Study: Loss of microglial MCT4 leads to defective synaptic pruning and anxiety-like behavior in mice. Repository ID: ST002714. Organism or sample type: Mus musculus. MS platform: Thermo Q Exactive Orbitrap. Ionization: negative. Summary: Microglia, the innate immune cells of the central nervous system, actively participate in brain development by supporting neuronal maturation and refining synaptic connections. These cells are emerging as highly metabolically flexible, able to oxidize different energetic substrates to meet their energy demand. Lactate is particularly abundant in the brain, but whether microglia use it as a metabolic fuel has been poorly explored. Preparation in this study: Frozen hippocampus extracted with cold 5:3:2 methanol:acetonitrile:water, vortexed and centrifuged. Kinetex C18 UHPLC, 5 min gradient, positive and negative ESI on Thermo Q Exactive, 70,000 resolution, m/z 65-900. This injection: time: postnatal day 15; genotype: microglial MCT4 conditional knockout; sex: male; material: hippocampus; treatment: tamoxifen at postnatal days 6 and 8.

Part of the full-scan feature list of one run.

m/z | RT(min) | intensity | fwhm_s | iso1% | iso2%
136.039 | 0.05 | 3.2e3 | 4 | - | -
209.901 | 0.06 | 3.3e3 | 3 | - | -
118.031 | 0.06 | 2.9e3 | 4 | - | -
151.061 | 0.12 | 3.6e3 | 12 | - | -
108.044 | 0.12 | 3.5e3 | 22 | - | -
169.122 | 0.12 | 3.1e3 | 6 | - | -
150.001 | 0.12 | 2.7e3 | 3 | - | -
157.050 | 0.13 | 4.0e3 | 19 | - | -
86.023 | 0.14 | 9.2e4 | 4 | - | -
84.989 | 0.15 | 9.5e4 | 6 | - | -
95.979 | 0.15 | 6.3e4 | 6 | - | -
161.912 | 0.16 | 3.1e3 | 9 | - | -
162.030 | 0.18 | 3.5e3 | 3 | - | -
206.980 | 0.18 | 2.7e3 | 5 | - | -
89.013 | 0.18 | 3.9e3 | 10 | - | -
165.018 | 0.18 | 3.0e3 | 11 | - | -
118.003 | 0.19 | 3.9e3 | 3 | - | -
154.050 | 0.20 | 3.1e3 | 11 | - | -
209.900 | 0.21 | 3.0e3 | 8 | - | -
144.055 | 0.22 | 2.9e3 | 11 | - | -
125.071 | 0.22 | 2.8e3 | 8 | - | -
86.023 | 0.23 | 9.5e4 | 5 | - | -
92.024 | 0.23 | 7.7e4 | 33 | - | -
96.959 | 0.23 | 7.1e4 | 4 | - | -
92.973 | 0.23 | 2.8e3 | 16 | - | -
164.956 | 0.24 | 3.5e3 | 13 | - | -
139.039 | 0.24 | 3.3e3 | 27 | - | -
137.023 | 0.24 | 3.2e3 | 10 | - | -
200.985 | 0.24 | 3.4e3 | 27 | - | -
147.066 | 0.24 | 3.1e3 | 10 | - | -
159.101 | 0.25 | 3.1e3 | 16 | - | -
137.054 | 0.25 | 2.9e3 | 7 | - | -
134.972 | 0.26 | 7.4e4 | 4 | - | -
91.029 | 0.26 | 5.8e4 | 3 | - | -
80.000 | 0.26 | 5.4e3 | 10 | - | -
311.013 | 0.26 | 4.4e3 | 9 | - | -
200.892 | 0.26 | 3.9e3 | 15 | - | -
186.899 | 0.26 | 3.2e3 | 24 | - | -
233.867 | 0.26 | 3.2e3 | 5 | - | -
168.040 | 0.27 | 3.7e3 | 6 | - | -
130.013 | 0.27 | 2.8e3 | 8 | - | -
116.924 | 0.30 | 6.0e3 | 4 | - | -
134.972 | 0.32 | 7.1e4 | 8 | - | -
76.968 | 0.32 | 5.7e4 | 13 | - | -
94.982 | 0.32 | 7.7e3 | 13 | - | -
187.071 | 0.32 | 3.6e3 | 14 | - | -
285.083 | 0.32 | 3.5e3 | 26 | - | -
227.041 | 0.32 | 2.8e3 | 5 | - | -
179.946 | 0.33 | 4.9e3 | 27 | - | -
154.910 | 0.33 | 3.2e3 | 16 | - | -
136.014 | 0.33 | 3.1e3 | 7 | - | -
194.914 | 0.33 | 2.8e3 | 21 | - | -
108.922 | 0.36 | 4.0e3 | 27 | - | -
115.001 | 0.36 | 3.5e3 | 9 | - | -
178.971 | 0.36 | 3.0e3 | 6 | - | -
147.066 | 0.36 | 2.7e3 | 5 | - | -
347.039 | 0.37 | 3.4e3 | 16 | - | -
102.932 | 0.37 | 2.9e3 | 6 | - | -
137.023 | 0.37 | 2.8e3 | 3 | - | -
106.013 | 0.37 | 2.7e3 | 7 | - | -
86.023 | 0.37 | 8.7e4 | 12 | - | -
192.928 | 0.37 | 6.6e3 | 8 | - | -
90.922 | 0.37 | 4.4e3 | 26 | - | -
119.931 | 0.37 | 2.8e3 | 7 | - | -
247.886 | 0.37 | 2.7e3 | 4 | - | -
95.979 | 0.38 | 5.9e4 | 16 | - | -
100.984 | 0.38 | 5.0e4 | 10 | - | -
220.959 | 0.38 | 3.2e4 | 29 | - | -
149.936 | 0.38 | 1.1e4 | 19 | - | -
193.926 | 0.38 | 1.0e4 | 10 | - | -
136.039 | 0.38 | 4.2e3 | 23 | - | -
275.880 | 0.38 | 3.9e3 | 28 | - | -
77.968 | 0.38 | 3.6e3 | 9 | - | -
209.900 | 0.38 | 2.9e3 | 12 | - | -
243.909 | 0.39 | 2.7e4 | 24 | - | -
196.905 | 0.39 | 9.8e3 | 28 | - | -
134.959 | 0.39 | 3.6e3 | 7 | - | -
179.056 | 0.39 | 3.2e3 | 6 | - | -
119.961 | 0.39 | 3.2e3 | 7 | - | -
75.018 | 0.39 | 2.8e3 | 9 | - | -
161.912 | 0.40 | 5.1e3 | 16 | - | -
196.935 | 0.40 | 3.9e3 | 23 | - | -
233.867 | 0.40 | 3.6e3 | 7 | - | -
171.923 | 0.40 | 3.3e3 | 15 | - | -
244.907 | 0.40 | 3.2e3 | 15 | - | -
169.122 | 0.40 | 3.0e3 | 15 | - | -
162.954 | 0.41 | 3.5e3 | 21 | - | -
200.910 | 0.41 | 3.3e3 | 27 | - | -
242.943 | 0.41 | 2.8e3 | 4 | - | -
134.972 | 0.42 | 7.0e4 | 7 | - | -
144.922 | 0.42 | 8.4e3 | 25 | - | -
162.933 | 0.42 | 6.7e3 | 12 | - | -
142.974 | 0.42 | 3.3e3 | 23 | - | -
162.102 | 0.42 | 3.0e3 | 3 | - | -
171.066 | 0.42 | 3.0e3 | 9 | - | -
235.100 | 0.42 | 2.9e3 | 6 | - | -
91.920 | 0.43 | 4.0e3 | 16 | - | -
198.953 | 0.43 | 4.0e3 | 20 | - | -
283.264 | 0.43 | 3.8e3 | 17 | - | -
203.022 | 0.43 | 3.1e3 | 6 | - | -
83.049 | 0.43 | 3.0e3 | 17 | - | -
194.923 | 0.43 | 2.9e3 | 4 | - | -
164.956 | 0.43 | 2.7e3 | 9 | - | -
145.051 | 0.44 | 4.7e3 | 12 | - | -
180.965 | 0.44 | 4.5e3 | 12 | - | -
222.914 | 0.44 | 3.7e3 | 13 | - | -
172.141 | 0.44 | 3.0e3 | 6 | - | -
97.028 | 0.44 | 2.7e3 | 4 | - | -
208.960 | 0.45 | 7.2e3 | 10 | - | -
256.910 | 0.45 | 3.3e3 | 7 | - | -
154.910 | 0.45 | 2.9e3 | 6 | - | -
293.891 | 0.45 | 2.8e3 | 5 | - | -
137.023 | 0.45 | 2.7e3 | 4 | - | -
187.009 | 0.46 | 2.0e4 | 14 | - | -
194.981 | 0.46 | 4.1e3 | 4 | - | -
242.979 | 0.46 | 3.9e3 | 3 | - | -
93.027 | 0.46 | 3.3e3 | 8 | - | -
153.054 | 0.46 | 2.9e3 | 3 | - | -
178.948 | 0.47 | 4.0e3 | 12 | - | -
129.066 | 0.47 | 3.1e3 | 9 | - | -
150.953 | 0.47 | 2.7e3 | 4 | - | -
167.019 | 0.47 | 2.7e3 | 3 | - | -
153.912 | 0.48 | 1.3e4 | 28 | - | -
222.976 | 0.48 | 7.5e3 | 11 | - | -
184.937 | 0.48 | 3.4e3 | 9 | - | -
236.992 | 0.49 | 3.8e3 | 3 | - | -
94.983 | 0.49 | 3.0e3 | 6 | - | -
174.991 | 0.49 | 5.0e4 | 11 | - | -
90.970 | 0.49 | 4.8e4 | 10 | - | -
196.943 | 0.49 | 2.0e4 | 12 | - | -
172.993 | 0.49 | 1.8e4 | 10 | - | -
210.958 | 0.49 | 1.3e4 | 9 | - | -
135.956 | 0.49 | 1.1e4 | 12 | - | -
252.969 | 0.49 | 7.3e3 | 7 | - | -
172.885 | 0.49 | 6.8e3 | 9 | - | -
178.932 | 0.49 | 4.6e3 | 11 | - | -
214.948 | 0.49 | 4.1e3 | 20 | - | -
186.953 | 0.49 | 3.9e3 | 8 | - | -
194.960 | 0.49 | 3.8e3 | 8 | - | -
200.880 | 0.49 | 3.4e3 | 4 | - | -
146.960 | 0.50 | 9.9e4 | 10 | - | -
160.976 | 0.50 | 9.4e4 | 10 | - | -
96.959 | 0.50 | 9.1e4 | 10 | - | -
118.965 | 0.50 | 5.1e4 | 11 | - | -
342.044 | 0.50 | 5.0e4 | 2 | - | -
132.981 | 0.50 | 3.6e4 | 12 | - | -
216.853 | 0.50 | 2.8e4 | 2 | - | -
201.025 | 0.50 | 1.9e4 | 12 | - | -
224.938 | 0.50 | 1.7e4 | 10 | - | -
238.954 | 0.50 | 1.6e4 | 8 | - | -
160.938 | 0.50 | 1.3e4 | 28 | - | -
316.890 | 0.50 | 7.2e3 | 2 | - | -
130.982 | 0.50 | 5.5e3 | 9 | - | -
256.959 | 0.50 | 4.9e3 | 10 | - | -
165.931 | 0.50 | 4.5e3 | 22 | - | -
370.056 | 0.51 | 6.3e4 | 3 | - | -
289.067 | 0.51 | 5.1e4 | 3 | - | -
216.051 | 0.51 | 4.7e4 | 2 | - | -
200.055 | 0.51 | 4.2e4 | 3 | - | -
341.029 | 0.51 | 3.6e4 | 2 | - | -
201.561 | 0.51 | 3.2e4 | 3 | - | -
353.004 | 0.52 | 4.0e4 | 2 | - | -
376.043 | 0.52 | 3.9e4 | 2 | - | -
229.998 | 0.52 | 3.8e4 | 2 | - | -
320.978 | 0.52 | 2.5e4 | 2 | - | -
244.046 | 0.52 | 1.8e4 | 2 | - | -
121.518 | 0.52 | 1.2e4 | 2 | - | -
330.044 | 0.52 | 8.0e4 | 2 | - | -
242.028 | 0.52 | 7.5e4 | 2 | - | -
478.130 | 0.52 | 6.3e4 | 2 | - | -
500.113 | 0.52 | 5.3e4 | 2 | - | -
462.066 | 0.52 | 5.3e4 | 2 | - | -
276.963 | 0.52 | 4.5e4 | 2 | - | -
205.035 | 0.52 | 4.2e4 | 3 | - | -
401.050 | 0.52 | 4.2e4 | 2 | - | -
405.008 | 0.52 | 3.5e4 | 2 | - | -
175.997 | 0.52 | 3.0e4 | 3 | - | -
108.036 | 0.52 | 1.4e4 | 2 | - | -
138.969 | 0.53 | 9.8e4 | 2 | - | -
562.083 | 0.53 | 9.1e4 | 1 | - | -
479.108 | 0.53 | 9.1e4 | 2 | - | -
282.521 | 0.53 | 6.2e4 | 2 | - | -
67.342 | 0.53 | 4.6e4 | 1 | - | -
137.039 | 0.53 | 4.4e4 | 2 | - | -
231.062 | 0.53 | 4.4e4 | 2 | - | -
236.023 | 0.53 | 4.1e4 | 2 | - | -
98.954 | 0.53 | 3.5e4 | 2 | - | -
302.099 | 0.53 | 3.5e4 | 3 | - | -
293.990 | 0.53 | 3.4e4 | 1 | - | -
402.994 | 0.53 | 3.3e4 | 2 | - | -
536.068 | 0.53 | 3.1e4 | 2 | - | -
406.006 | 0.53 | 2.9e4 | 1 | - | -
151.526 | 0.53 | 2.5e4 | 1 | - | -
243.062 | 0.53 | 2.3e4 | 2 | - | -
309.040 | 0.53 | 2.1e4 | 2 | - | -
628.055 | 0.53 | 2.1e4 | 1 | - | -
588.074 | 0.53 | 1.8e4 | 2 | - | -
306.057 | 0.53 | 1.7e4 | 2 | - | -
99.044 | 0.53 | 1.6e4 | 3 | - | -
516.077 | 0.53 | 1.5e4 | 1 | - | -
